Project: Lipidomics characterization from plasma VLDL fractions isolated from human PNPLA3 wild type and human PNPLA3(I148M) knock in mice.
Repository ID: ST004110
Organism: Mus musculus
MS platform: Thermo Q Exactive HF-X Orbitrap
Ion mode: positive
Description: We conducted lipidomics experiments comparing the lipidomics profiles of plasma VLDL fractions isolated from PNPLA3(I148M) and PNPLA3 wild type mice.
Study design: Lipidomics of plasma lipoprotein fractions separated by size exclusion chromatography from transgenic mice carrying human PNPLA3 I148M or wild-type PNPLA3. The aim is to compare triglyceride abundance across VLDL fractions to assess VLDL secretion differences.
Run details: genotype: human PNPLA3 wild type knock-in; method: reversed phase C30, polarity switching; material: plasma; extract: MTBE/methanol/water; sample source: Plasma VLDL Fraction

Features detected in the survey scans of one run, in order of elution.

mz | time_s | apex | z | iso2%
752.636 | 774 | 1.4e5 | - | -
725.521 | 775 | 2.6e5 | - | -
709.515 | 775 | 2.4e5 | - | -
269.197 | 775 | 1.9e5 | - | -
253.202 | 776 | 2.4e5 | - | -
345.188 | 776 | 1.8e5 | - | -
294.155 | 776 | 1.7e5 | - | -
790.575 | 777 | 6.8e5 | 1 | -
722.529 | 777 | 2.8e5 | - | -
268.140 | 777 | 2.1e5 | - | -
740.577 | 777 | 2.0e5 | - | -
699.640 | 777 | 2.0e5 | - | -
244.165 | 777 | 1.9e5 | - | -
266.147 | 777 | 1.8e5 | - | -
248.135 | 777 | 1.6e5 | - | -
443.183 | 777 | 1.5e5 | - | -
265.202 | 777 | 1.4e5 | - | -
279.157 | 777 | 1.3e5 | - | -
287.146 | 777 | 1.3e5 | - | -
721.586 | 778 | 6.7e5 | 1 | -
701.410 | 778 | 4.4e5 | 1 | -
786.683 | 778 | 3.8e5 | - | -
743.677 | 778 | 3.8e5 | - | -
721.621 | 778 | 2.6e5 | 1 | -
770.690 | 778 | 2.6e5 | - | -
415.211 | 778 | 2.4e5 | - | -
229.166 | 778 | 2.1e5 | - | -
211.180 | 778 | 2.0e5 | - | -
432.281 | 778 | 2.0e5 | - | -
213.110 | 778 | 2.0e5 | - | -
283.213 | 778 | 1.9e5 | - | -
700.641 | 778 | 1.8e5 | - | -
265.003 | 778 | 1.8e5 | - | -
226.012 | 778 | 1.6e5 | - | -
265.238 | 778 | 1.6e5 | - | -
256.191 | 778 | 1.5e5 | - | -
240.145 | 778 | 1.5e5 | - | -
251.125 | 778 | 1.3e5 | - | -
721.508 | 779 | 4.7e5 | 1 | -
776.548 | 779 | 4.7e5 | - | -
733.507 | 779 | 4.5e5 | 1 | -
243.156 | 779 | 2.2e5 | - | -
295.188 | 779 | 2.0e5 | - | -
328.254 | 779 | 2.0e5 | - | -
272.155 | 779 | 2.0e5 | - | -
319.284 | 779 | 1.8e5 | - | -
221.176 | 779 | 1.6e5 | - | -
311.183 | 779 | 1.6e5 | - | -
293.172 | 779 | 1.5e5 | - | -
308.243 | 779 | 1.4e5 | - | -
246.243 | 779 | 1.3e5 | - | -
833.570 | 779 | 3.5e5 | - | -
819.555 | 779 | 2.5e5 | - | -
304.249 | 779 | 2.3e5 | - | -
351.330 | 779 | 1.9e5 | - | -
255.218 | 779 | 1.5e5 | - | -
224.150 | 779 | 1.4e5 | - | -
688.640 | 780 | 5.6e5 | - | -
331.112 | 780 | 1.9e5 | - | -
765.537 | 780 | 1.8e5 | - | -
338.108 | 780 | 1.6e5 | - | -
267.157 | 780 | 1.6e5 | - | -
736.507 | 781 | 4.0e5 | 1 | -
235.130 | 781 | 1.9e5 | - | -
237.134 | 781 | 1.5e5 | - | -
816.590 | 781 | 1.4e5 | - | -
799.479 | 781 | 1.4e5 | - | -
792.543 | 782 | 3.2e5 | 1 | -
343.154 | 782 | 1.5e5 | - | -
297.203 | 782 | 1.4e5 | - | -
230.248 | 783 | 2.1e5 | - | -
263.125 | 783 | 2.1e5 | - | -
344.176 | 783 | 1.9e5 | - | -
329.193 | 783 | 1.7e5 | - | -
252.145 | 783 | 1.5e5 | - | -
219.145 | 783 | 1.5e5 | - | -
846.599 | 783 | 1.3e5 | - | -
355.282 | 784 | 4.3e5 | - | -
413.266 | 784 | 2.9e5 | - | -
255.106 | 784 | 2.2e5 | - | -
364.342 | 784 | 2.0e5 | - | -
262.113 | 784 | 1.6e5 | - | -
313.198 | 784 | 1.6e5 | - | -
226.951 | 784 | 1.6e5 | - | -
288.922 | 784 | 1.5e5 | - | -
295.224 | 784 | 1.4e5 | - | -
276.119 | 785 | 2.4e5 | - | -
213.087 | 785 | 2.0e5 | - | -
341.266 | 785 | 1.8e5 | - | -
325.198 | 785 | 1.8e5 | - | -
202.138 | 785 | 1.6e5 | - | -
716.553 | 785 | 1.6e5 | - | -
210.179 | 785 | 1.5e5 | - | -
425.287 | 785 | 1.3e5 | - | -
215.125 | 786 | 4.8e5 | - | -
283.224 | 786 | 1.6e5 | - | -
289.162 | 786 | 1.5e5 | - | -
705.639 | 787 | 3.2e5 | - | -
252.181 | 787 | 2.0e5 | - | -
717.590 | 788 | 2.6e5 | - | -
215.079 | 788 | 1.9e5 | - | -
517.256 | 788 | 2.2e5 | - | -
859.761 | 788 | 2.1e5 | - | -
257.172 | 788 | 1.8e5 | - | -
223.118 | 788 | 1.8e5 | - | -
720.554 | 789 | 3.6e5 | - | -
269.161 | 789 | 1.6e5 | - | -
248.124 | 789 | 1.4e5 | - | -
773.089 | 790 | 5.7e5 | - | -
396.283 | 790 | 3.2e5 | - | -
1152.902 | 790 | 2.4e5 | - | -
242.035 | 790 | 1.5e5 | - | -
339.051 | 790 | 1.5e5 | - | -
891.653 | 791 | 4.7e5 | - | -
1152.400 | 791 | 3.9e5 | - | -
719.648 | 791 | 2.1e5 | - | -
762.692 | 791 | 2.0e5 | - | -
205.075 | 791 | 1.8e5 | - | -
268.102 | 791 | 1.3e5 | - | -
797.651 | 792 | 6.1e5 | 1 | -
224.909 | 792 | 3.8e5 | - | -
911.569 | 792 | 3.1e5 | - | -
679.636 | 792 | 1.7e5 | - | -
452.358 | 792 | 1.7e5 | - | -
338.217 | 792 | 1.7e5 | - | -
313.162 | 792 | 1.6e5 | - | -
791.571 | 793 | 6.0e5 | - | -
975.628 | 793 | 3.3e5 | 1 | -
1140.906 | 793 | 3.1e5 | 2 | -
754.994 | 793 | 2.5e5 | - | -
659.514 | 793 | 2.3e5 | - | -
905.547 | 793 | 2.0e5 | - | -
785.682 | 793 | 1.7e5 | - | -
843.584 | 794 | 4.8e5 | 1 | -
742.539 | 794 | 3.9e5 | - | -
339.139 | 794 | 2.4e5 | - | -
875.757 | 794 | 2.2e5 | - | -
297.167 | 794 | 1.9e5 | - | -
466.405 | 795 | 2.8e5 | - | -
256.087 | 795 | 2.7e5 | - | -
381.149 | 795 | 2.3e5 | - | -
780.592 | 795 | 1.8e5 | - | -
430.364 | 795 | 1.8e5 | - | -
775.696 | 795 | 1.6e5 | - | -
761.686 | 795 | 3.6e5 | - | -
730.665 | 795 | 3.4e5 | - | -
637.625 | 795 | 2.3e5 | - | -
384.347 | 795 | 2.2e5 | - | -
665.598 | 795 | 2.1e5 | - | -
512.301 | 795 | 2.1e5 | - | -
409.255 | 795 | 1.4e5 | - | -
369.348 | 795 | 1.4e5 | - | -
743.677 | 796 | 2.8e5 | - | -
708.495 | 796 | 2.7e5 | - | -
835.607 | 796 | 2.3e5 | - | -
437.361 | 796 | 2.2e5 | - | -
454.313 | 796 | 1.9e5 | - | -
716.553 | 796 | 1.8e5 | - | -
255.145 | 796 | 1.4e5 | - | -
343.154 | 797 | 1.9e5 | - | -
302.305 | 797 | 1.6e5 | - | -
494.476 | 797 | 1.3e5 | - | -
735.638 | 799 | 3.0e5 | 1 | -
727.465 | 799 | 1.9e5 | - | -
706.594 | 799 | 1.4e5 | - | -
420.332 | 799 | 1.3e5 | - | -
672.526 | 800 | 2.5e5 | - | -
659.604 | 800 | 1.7e5 | - | -
240.153 | 800 | 1.5e5 | - | -
681.583 | 800 | 1.4e5 | - | -
721.508 | 800 | 1.4e5 | - | -
255.075 | 800 | 1.3e5 | - | -
246.243 | 801 | 1.5e5 | - | -
270.243 | 801 | 1.5e5 | - | -
280.176 | 801 | 1.5e5 | - | -
256.191 | 801 | 1.3e5 | - | -
713.655 | 802 | 2.2e5 | - | -
814.716 | 802 | 2.2e5 | - | -
338.108 | 802 | 1.8e5 | - | -
283.187 | 802 | 1.4e5 | - | -
274.201 | 803 | 1.6e5 | - | -
295.224 | 803 | 1.4e5 | - | -
774.546 | 803 | 2.1e5 | - | -
740.578 | 803 | 1.8e5 | - | -
214.050 | 803 | 1.4e5 | - | -
603.535 | 804 | 1.4e5 | - | -
773.589 | 805 | 7.0e5 | - | -
682.541 | 805 | 5.2e5 | 1 | -
880.593 | 805 | 2.7e5 | - | -
224.150 | 805 | 1.4e5 | - | -
295.213 | 806 | 1.3e5 | - | -
668.618 | 807 | 2.8e5 | - | -
443.183 | 807 | 1.6e5 | - | -
390.298 | 807 | 1.3e5 | - | -
563.534 | 807 | 1.3e5 | - | -
822.601 | 808 | 2.7e5 | 1 | -
283.224 | 808 | 2.3e5 | - | -
207.085 | 808 | 1.6e5 | - | -
512.301 | 808 | 1.3e5 | - | -
585.477 | 808 | 1.3e5 | - | -
